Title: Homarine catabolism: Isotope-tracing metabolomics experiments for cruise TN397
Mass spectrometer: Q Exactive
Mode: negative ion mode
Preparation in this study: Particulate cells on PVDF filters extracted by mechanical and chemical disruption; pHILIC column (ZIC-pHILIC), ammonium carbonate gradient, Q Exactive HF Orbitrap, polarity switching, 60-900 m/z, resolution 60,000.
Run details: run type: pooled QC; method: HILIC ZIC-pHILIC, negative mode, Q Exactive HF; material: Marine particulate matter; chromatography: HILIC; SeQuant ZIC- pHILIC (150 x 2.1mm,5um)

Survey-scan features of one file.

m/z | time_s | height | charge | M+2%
135.8939 | 560 | 5.0e4 | - | -
61.0052 | 561 | 6.8e4 | - | -
183.9511 | 563 | 4.5e4 | - | -
128.8912 | 563 | 2.9e5 | - | -
93.0196 | 564 | 4.9e4 | - | -
68.0243 | 564 | 4.6e4 | - | -
154.0172 | 565 | 1.5e5 | - | -
61.0166 | 566 | 4.3e5 | - | -
259.1304 | 566 | 8.3e4 | - | -
61.0173 | 567 | 3.4e5 | - | -
76.9869 | 567 | 2.8e5 | - | -
84.0192 | 567 | 1.4e5 | - | -
186.0435 | 567 | 7.3e4 | - | -
213.0893 | 567 | 6.4e4 | - | -
158.0716 | 567 | 6.1e4 | - | -
129.0297 | 567 | 4.9e4 | - | -
97.0032 | 567 | 4.2e4 | - | -
94.9240 | 569 | 4.0e5 | - | -
96.9210 | 569 | 9.2e4 | - | -
92.9269 | 570 | 5.7e5 | - | -
97.9720 | 571 | 1.3e5 | - | -
232.9247 | 571 | 7.3e4 | - | -
214.0810 | 571 | 5.0e4 | - | -
191.0935 | 573 | 4.3e4 | - | -
92.0243 | 574 | 5.4e5 | - | -
154.0172 | 574 | 1.3e5 | - | -
160.0277 | 574 | 4.2e4 | - | -
114.0550 | 575 | 1.3e5 | - | -
247.0609 | 575 | 6.4e4 | - | -
61.0008 | 576 | 2.6e5 | - | -
248.0541 | 579 | 2.4e5 | - | -
156.9971 | 580 | 9.6e4 | - | -
152.9951 | 581 | 2.1e5 | - | -
96.9206 | 581 | 5.5e4 | - | -
318.0615 | 585 | 7.7e4 | - | -
156.0046 | 586 | 7.3e4 | - | -
282.0847 | 586 | 6.3e4 | - | -
180.0661 | 586 | 5.2e4 | - | -
196.8013 | 586 | 4.8e4 | - | -
92.0243 | 587 | 5.3e5 | - | -
132.0558 | 587 | 5.2e5 | - | -
76.9689 | 593 | 2.5e5 | - | -
414.1636 | 593 | 9.7e4 | - | -
187.0973 | 593 | 6.0e4 | - | -
280.0597 | 593 | 4.3e4 | - | -
80.9157 | 594 | 4.8e5 | - | -
450.1403 | 594 | 1.4e5 | - | -
91.0291 | 595 | 5.8e5 | - | -
108.0193 | 595 | 1.6e5 | - | -
172.0278 | 595 | 1.1e5 | - | -
161.0461 | 595 | 1.0e5 | - | -
160.0509 | 595 | 9.8e4 | - | -
96.0557 | 595 | 9.1e4 | - | -
143.0354 | 595 | 5.4e4 | - | -
155.0356 | 595 | 5.3e4 | - | -
199.0736 | 595 | 4.7e4 | - | -
179.0569 | 595 | 4.3e4 | - | -
76.9869 | 596 | 2.3e5 | - | -
131.0008 | 596 | 5.7e4 | - | -
117.0198 | 596 | 5.1e4 | - | -
126.0299 | 596 | 4.4e4 | - | -
85.0032 | 596 | 4.3e4 | - | -
61.0011 | 597 | 1.7e5 | - | -
76.0029 | 597 | 5.0e4 | - | -
80.9157 | 598 | 3.3e5 | - | -
74.9390 | 598 | 2.8e5 | - | -
116.0011 | 599 | 4.7e4 | - | -
194.8036 | 599 | 4.5e4 | - | -
452.1376 | 600 | 5.2e4 | - | -
87.0440 | 602 | 1.1e5 | - | -
146.8659 | 603 | 8.9e4 | - | -
94.9240 | 604 | 3.4e5 | - | -
78.9178 | 604 | 2.6e5 | - | -
166.0636 | 604 | 9.1e4 | - | -
202.0402 | 604 | 6.1e4 | - | -
289.0701 | 605 | 3.4e5 | 1 | 31
162.0957 | 605 | 3.4e5 | - | -
105.0183 | 605 | 8.5e4 | - | -
204.0374 | 605 | 5.0e4 | - | -
141.0661 | 606 | 1.2e5 | - | -
108.9187 | 606 | 8.2e4 | - | -
92.9269 | 607 | 5.4e5 | - | -
143.0454 | 607 | 5.5e4 | - | -
61.0167 | 608 | 2.9e5 | - | -
99.0189 | 608 | 1.1e5 | - | -
97.0184 | 608 | 4.3e4 | - | -
155.0108 | 609 | 1.1e5 | - | -
259.9364 | 609 | 5.7e4 | - | -
94.9240 | 609 | 3.7e5 | - | -
106.9217 | 609 | 9.6e4 | - | -
96.9210 | 610 | 8.4e4 | - | -
61.0011 | 611 | 1.3e5 | - | -
89.0134 | 615 | 1.0e5 | - | -
187.0613 | 615 | 7.7e4 | - | -
112.9982 | 616 | 1.4e5 | - | -
167.0126 | 617 | 2.1e5 | - | -
99.9691 | 624 | 6.8e4 | - | -
250.0490 | 625 | 5.6e4 | - | -
327.1203 | 626 | 8.9e4 | - | -
245.1145 | 628 | 4.4e4 | - | -
99.0188 | 631 | 8.9e4 | - | -
135.0289 | 632 | 3.7e5 | - | -
91.0291 | 632 | 3.7e5 | - | -
108.0193 | 632 | 1.4e5 | - | -
135.0667 | 632 | 9.3e4 | - | -
127.0503 | 632 | 8.0e4 | - | -
179.0569 | 632 | 6.6e4 | - | -
190.0731 | 632 | 6.5e4 | - | -
158.0716 | 632 | 4.6e4 | - | -
270.1118 | 634 | 4.9e4 | - | -
167.0204 | 635 | 2.4e5 | - | -
357.9818 | 636 | 8.4e4 | - | -
437.4868 | 636 | 7.0e4 | - | -
61.0167 | 636 | 1.4e5 | - | -
515.9932 | 636 | 9.5e4 | - | -
597.4957 | 636 | 8.0e4 | - | -
570.9939 | 636 | 4.8e4 | - | -
598.4937 | 637 | 5.1e4 | - | -
327.4862 | 638 | 8.5e4 | - | -
694.6681 | 638 | 5.9e4 | - | -
384.4837 | 638 | 4.7e4 | - | -
694.0021 | 638 | 4.3e4 | - | -
330.4817 | 639 | 1.5e5 | - | -
160.0609 | 639 | 1.2e5 | - | -
623.9967 | 639 | 7.1e4 | - | -
625.9938 | 639 | 6.5e4 | - | -
435.4899 | 639 | 5.8e4 | - | -
488.4934 | 639 | 5.2e4 | - | -
543.4936 | 639 | 4.5e4 | - | -
732.0011 | 639 | 4.3e4 | - | -
145.0690 | 640 | 2.3e5 | - | -
250.9766 | 640 | 1.8e5 | - | -
305.9772 | 640 | 1.2e5 | - | -
517.9902 | 640 | 7.4e4 | - | -
252.9737 | 640 | 5.4e4 | - | -
146.9662 | 640 | 5.0e4 | - | -
516.9919 | 640 | 4.8e4 | - | -
125.9454 | 641 | 2.6e5 | - | -
411.9837 | 641 | 9.4e4 | - | -
61.0013 | 641 | 8.7e4 | - | -
164.0863 | 641 | 8.1e4 | - | -
382.4866 | 641 | 7.9e4 | - | -
383.4850 | 641 | 6.9e4 | - | -
434.4915 | 641 | 4.2e4 | - | -
409.9866 | 642 | 1.6e5 | - | -
91.9656 | 642 | 1.3e5 | - | -
119.0896 | 642 | 9.9e4 | - | -
144.9691 | 643 | 3.8e5 | - | -
303.9800 | 643 | 2.4e5 | - | -
106.9217 | 643 | 1.8e5 | - | -
464.9870 | 643 | 1.6e5 | 1 | 44
277.0933 | 643 | 1.2e5 | 1 | -
407.9893 | 643 | 1.1e5 | - | -
331.4802 | 643 | 1.0e5 | - | -
622.9978 | 643 | 9.3e4 | - | -
489.4919 | 643 | 9.1e4 | - | -
203.0560 | 643 | 7.2e4 | - | -
595.4984 | 643 | 7.1e4 | - | -
569.9951 | 643 | 6.6e4 | - | -
353.9878 | 643 | 6.5e4 | - | -
332.4789 | 643 | 4.9e4 | - | -
696.0000 | 643 | 4.6e4 | - | -
513.9959 | 643 | 4.3e4 | - | -
197.9729 | 644 | 4.9e5 | - | -
462.9902 | 644 | 2.2e5 | - | -
329.4832 | 644 | 1.9e5 | - | -
354.9862 | 644 | 1.9e5 | - | -
299.9860 | 644 | 1.4e5 | - | -
838.0072 | 644 | 6.9e4 | - | -
110.9158 | 644 | 6.6e4 | - | -
490.4904 | 644 | 6.2e4 | - | -
491.4890 | 644 | 5.2e4 | - | -
179.0565 | 644 | 4.8e4 | - | -
302.9812 | 644 | 4.5e4 | - | -
301.9830 | 645 | 2.8e5 | - | -
123.9483 | 645 | 2.7e5 | - | -
356.9834 | 645 | 2.0e5 | - | -
108.9188 | 645 | 2.0e5 | - | -
246.9825 | 645 | 1.7e5 | - | -
460.9930 | 645 | 1.5e5 | - | -
463.9880 | 645 | 1.2e5 | - | -
461.9917 | 645 | 1.2e5 | - | -
127.9425 | 645 | 1.0e5 | - | -
358.9805 | 645 | 8.1e4 | - | -
408.9881 | 645 | 7.7e4 | - | -
345.1307 | 645 | 6.7e4 | - | -
621.9999 | 645 | 6.3e4 | - | -
624.9952 | 645 | 5.9e4 | - | -
836.0107 | 645 | 5.8e4 | 1 | -
599.4930 | 645 | 5.7e4 | - | -
381.4879 | 645 | 5.3e4 | - | -
352.9896 | 645 | 4.8e4 | - | -
568.9970 | 645 | 4.8e4 | - | -
542.4948 | 645 | 4.6e4 | - | -
355.9848 | 646 | 1.8e5 | - | -
328.4847 | 646 | 1.4e5 | - | -
199.9699 | 646 | 1.1e5 | - | -
410.9852 | 646 | 6.9e4 | - | -
436.4882 | 646 | 6.9e4 | - | -
695.3347 | 646 | 6.1e4 | - | -
677.0007 | 646 | 4.8e4 | - | -
499.6572 | 646 | 4.5e4 | - | -
307.9745 | 646 | 4.4e4 | - | -
837.3409 | 646 | 4.3e4 | - | -
571.9920 | 646 | 4.3e4 | - | -
596.4973 | 647 | 6.5e4 | - | -
109.0397 | 648 | 3.5e5 | - | -
174.0766 | 648 | 2.5e5 | - | -
544.4924 | 648 | 5.0e4 | - | -
783.0066 | 648 | 4.5e4 | - | -
114.9194 | 651 | 4.2e4 | - | -
118.0500 | 653 | 2.2e5 | - | -
112.9221 | 653 | 1.7e5 | - | -
99.0188 | 653 | 1.1e5 | - | -
128.8997 | 653 | 8.3e4 | - | -
96.9185 | 653 | 6.2e4 | - | -
94.9240 | 653 | 3.8e5 | - | -
110.9250 | 653 | 2.0e5 | - | -
126.9026 | 653 | 1.1e5 | - | -
80.0243 | 653 | 1.1e5 | - | -
112.9846 | 653 | 4.9e4 | - | -
107.0240 | 654 | 2.0e5 | - | -
144.8689 | 654 | 1.8e5 | - | -
195.0440 | 654 | 4.4e4 | - | -
92.9270 | 655 | 5.4e5 | - | -
146.8659 | 655 | 1.5e5 | - | -
305.0882 | 655 | 8.0e4 | - | -
155.9104 | 656 | 3.4e5 | - | -
130.9564 | 656 | 3.3e5 | - | -
157.9075 | 656 | 2.4e5 | - | -
217.0483 | 656 | 2.4e5 | - | -
330.9195 | 656 | 1.5e5 | - | -
79.9562 | 656 | 1.5e5 | - | -
219.9271 | 656 | 1.3e5 | - | -
189.0877 | 656 | 1.0e5 | - | -
312.9091 | 656 | 9.7e4 | - | -
288.9094 | 656 | 8.1e4 | - | -
219.0455 | 656 | 8.0e4 | - | -
142.0402 | 656 | 7.1e4 | - | -
199.0046 | 656 | 6.0e4 | - | -
155.0357 | 656 | 5.9e4 | - | -
134.8938 | 657 | 3.4e5 | - | -
209.9340 | 657 | 1.2e5 | - | -
286.9124 | 657 | 1.2e5 | - | -
181.9656 | 657 | 1.2e5 | - | -
136.8908 | 657 | 1.1e5 | - | -
92.9589 | 657 | 1.1e5 | - | -
108.9365 | 657 | 9.8e4 | - | -
181.0715 | 657 | 7.2e4 | - | -
247.0406 | 657 | 5.9e4 | - | -
211.9312 | 657 | 5.6e4 | - | -
257.9394 | 658 | 1.6e5 | - | -
74.9608 | 658 | 6.0e4 | - | -
167.8361 | 658 | 5.9e4 | - | -
100.9700 | 658 | 5.8e4 | - | -
259.9363 | 658 | 5.3e4 | - | -
61.0360 | 658 | 5.1e4 | - | -
212.9285 | 658 | 5.1e4 | - | -
215.0096 | 658 | 4.3e4 | - | -
94.9560 | 658 | 4.3e4 | - | -
61.0012 | 659 | 2.8e5 | - | -
91.0210 | 659 | 2.0e5 | - | -
169.8336 | 659 | 7.0e4 | - | -
94.0400 | 659 | 5.6e4 | - | -
82.9599 | 659 | 5.3e4 | - | -
271.0045 | 660 | 6.0e4 | - | -
253.0933 | 660 | 6.0e4 | - | -
297.9730 | 660 | 5.1e4 | - | -
170.8328 | 660 | 4.7e4 | - | -
129.0184 | 661 | 3.8e5 | - | -
143.1070 | 661 | 1.3e5 | - | -
228.0700 | 661 | 4.5e4 | - | -
122.0350 | 663 | 3.9e5 | - | -
76.9869 | 663 | 3.8e5 | - | -
133.0511 | 663 | 3.6e5 | - | -
111.0190 | 663 | 1.7e5 | - | -
137.0460 | 663 | 8.3e4 | - | -
117.0184 | 663 | 7.7e4 | - | -
169.0515 | 663 | 6.7e4 | - | -
213.0893 | 663 | 6.6e4 | - | -
178.0617 | 663 | 6.3e4 | - | -
210.0784 | 663 | 6.2e4 | - | -
204.0887 | 663 | 5.9e4 | - | -
148.0621 | 663 | 5.3e4 | - | -
116.0344 | 663 | 4.8e4 | - | -
96.0193 | 663 | 4.5e4 | - | -
228.0889 | 664 | 4.5e4 | - | -
166.0537 | 665 | 5.8e5 | - | -
84.0080 | 665 | 1.7e5 | - | -
112.9983 | 665 | 1.3e5 | - | -
88.0029 | 665 | 1.3e5 | - | -
195.0507 | 665 | 9.9e4 | - | -
100.0030 | 665 | 5.5e4 | - | -
174.9542 | 666 | 7.0e4 | - | -
330.0616 | 666 | 6.5e4 | - | -
154.0615 | 667 | 1.6e5 | - | -
167.0570 | 668 | 6.6e4 | - | -
135.9701 | 668 | 4.9e4 | - | -
95.9750 | 669 | 2.1e5 | - | -
96.9590 | 669 | 1.4e5 | - | -
61.0166 | 670 | 4.5e5 | - | -
165.0400 | 670 | 1.4e5 | - | -
183.0672 | 670 | 6.4e4 | - | -
93.0448 | 670 | 5.1e4 | - | -
158.0353 | 670 | 4.5e4 | - | -
180.9576 | 670 | 4.2e4 | - | -
232.9248 | 671 | 9.8e4 | - | -
132.9834 | 672 | 5.7e4 | - | -
321.0499 | 673 | 1.3e5 | - | -
286.1068 | 673 | 7.1e4 | - | -
236.1141 | 673 | 5.1e4 | - | -
156.9427 | 673 | 4.9e4 | - | -
145.0135 | 674 | 9.3e4 | - | -
148.9611 | 674 | 7.9e4 | - | -
312.1306 | 675 | 2.3e5 | - | -
154.9467 | 676 | 3.4e5 | - | -
85.0284 | 676 | 2.8e5 | - | -
215.0328 | 676 | 8.2e4 | - | -
61.0271 | 676 | 7.9e4 | - | -
140.9648 | 676 | 5.0e4 | - | -
250.1298 | 676 | 4.4e4 | - | -
61.0270 | 677 | 8.8e4 | - | -
77.9685 | 677 | 4.7e4 | - | -
123.0667 | 677 | 4.5e4 | - | -
237.0617 | 679 | 7.4e4 | - | -
193.0137 | 679 | 5.3e4 | - | -
95.9751 | 680 | 1.6e5 | - | -
178.0365 | 680 | 1.1e5 | - | -
289.0546 | 680 | 9.2e4 | - | -
289.0419 | 680 | 6.0e4 | - | -
61.0098 | 680 | 4.8e4 | - | -
280.1042 | 681 | 1.9e5 | - | -
228.0699 | 681 | 4.4e4 | - | -
132.0195 | 681 | 4.3e4 | - | -
122.0350 | 682 | 3.4e5 | - | -
88.0393 | 682 | 2.9e5 | - | -
441.0378 | 682 | 1.8e5 | - | -
214.0807 | 682 | 7.9e4 | - | -
94.0400 | 682 | 5.3e4 | - | -
84.0444 | 682 | 4.6e4 | - | -
535.1521 | 683 | 3.3e5 | 1 | -
557.1349 | 683 | 5.7e4 | - | -
115.0140 | 683 | 4.4e4 | - | -
195.0507 | 684 | 2.6e5 | - | -
123.0303 | 684 | 4.4e4 | - | -
142.0403 | 685 | 6.2e4 | - | -
117.0911 | 685 | 5.1e4 | - | -
115.0391 | 686 | 2.3e5 | - | -
331.1153 | 687 | 2.1e5 | - | -
127.0504 | 687 | 1.6e5 | - | -
128.0344 | 687 | 1.1e5 | - | -
241.0121 | 687 | 5.6e4 | - | -
287.1253 | 687 | 5.1e4 | - | -
117.0448 | 687 | 4.9e4 | - | -
205.1596 | 688 | 6.9e4 | - | -
167.0431 | 688 | 6.4e4 | - | -
135.9701 | 688 | 5.6e4 | - | -
146.0751 | 688 | 4.5e4 | - | -
131.0454 | 689 | 3.8e5 | - | -
145.0689 | 690 | 9.3e4 | - | -
129.0548 | 691 | 7.9e4 | - | -
193.0729 | 691 | 7.3e4 | - | -
118.0500 | 691 | 6.2e4 | - | -
122.0350 | 691 | 3.3e5 | - | -
173.0452 | 691 | 3.2e5 | - | -
174.0667 | 691 | 6.8e4 | - | -
319.0276 | 691 | 5.9e4 | - | -
61.9695 | 691 | 5.7e4 | - | -
61.0175 | 693 | 4.3e5 | - | -
243.0989 | 693 | 1.5e5 | - | -
219.0509 | 693 | 1.3e5 | - | -
76.9902 | 693 | 9.9e4 | - | -
176.0824 | 693 | 4.5e4 | - | -
114.0551 | 693 | 4.3e4 | - | -
61.0274 | 693 | 8.0e4 | - | -
138.0318 | 693 | 7.9e4 | - | -
148.0621 | 693 | 7.3e4 | - | -
159.0304 | 693 | 6.4e4 | - | -
113.0234 | 693 | 5.3e4 | - | -
319.0999 | 693 | 4.8e4 | - | -
61.0013 | 694 | 2.8e5 | - | -
197.0216 | 694 | 1.4e5 | - | -
82.9599 | 694 | 5.1e4 | - | -
169.0977 | 694 | 4.6e4 | - | -
76.9869 | 695 | 4.1e5 | - | -
242.0802 | 695 | 8.9e4 | - | -
292.0728 | 695 | 8.8e4 | - | -
318.0964 | 696 | 4.9e5 | - | -
125.0347 | 696 | 1.8e5 | - | -
256.0958 | 696 | 1.3e5 | - | -
183.0672 | 696 | 7.3e4 | - | -
78.9579 | 696 | 6.8e4 | - | -
294.0702 | 696 | 4.6e4 | - | -
99.0440 | 696 | 4.4e4 | - | -
122.0350 | 697 | 5.0e5 | - | -
107.0241 | 697 | 4.5e5 | - | -
171.0058 | 697 | 4.3e5 | - | -
99.0189 | 697 | 2.6e5 | - | -
96.9838 | 697 | 1.7e5 | - | -
107.0369 | 697 | 1.0e5 | - | -
